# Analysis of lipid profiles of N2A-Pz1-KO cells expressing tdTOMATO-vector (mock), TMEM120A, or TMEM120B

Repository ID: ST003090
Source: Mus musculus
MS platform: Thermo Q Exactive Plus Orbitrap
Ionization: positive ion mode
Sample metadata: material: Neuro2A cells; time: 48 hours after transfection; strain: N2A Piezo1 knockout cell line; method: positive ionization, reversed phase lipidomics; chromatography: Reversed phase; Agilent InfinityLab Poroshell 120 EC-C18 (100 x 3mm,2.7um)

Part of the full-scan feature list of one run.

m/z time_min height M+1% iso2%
404.206 6.61 1.3e7 25 3
387.180 6.61 8.8e6 25 3
474.284 6.61 4.3e6 32 6
432.237 6.61 3.2e6 28 4
409.161 6.61 2.8e6 25 3
488.300 6.61 1.8e6 33 6
235.026 6.96 4.4e6 3 -
274.274 7.02 4.1e7 17 1
318.280 7.03 3.0e6 18 -
235.062 7.08 4.5e6 3 -
230.248 7.16 1.0e7 16 1
337.104 7.33 3.4e6 20 2
288.289 7.34 8.5e6 - -
315.122 7.34 2.6e6 22 -
290.268 7.36 6.1e6 18 2
332.149 7.36 3.5e6 20 2
432.238 7.37 4.5e6 27 4
415.211 7.37 2.7e6 26 3
502.316 7.38 2.0e6 35 5
304.299 7.44 3.2e6 24 3
387.193 7.68 2.2e6 22 -
249.182 7.75 2.0e6 17 -
209.190 7.76 2.0e6 - -
304.284 7.79 1.8e6 18 -
327.078 7.95 3.0e6 - -
316.321 7.95 2.9e6 20 -
452.870 7.97 2.6e6 - -
447.914 8.04 2.3e6 - -
454.867 8.06 2.0e6 - -
428.891 8.07 2.7e6 10 -
430.888 8.09 5.0e6 10 77
449.911 8.09 2.1e6 10 -
388.211 8.10 2.8e6 24 3
430.258 8.13 1.2e7 27 -
365.135 8.13 8.3e6 22 -
332.331 8.13 3.8e6 25 4
343.153 8.15 1.6e7 22 -
360.180 8.15 1.2e7 21 -
444.274 8.15 7.0e6 30 4
258.279 8.17 1.9e6 20 -
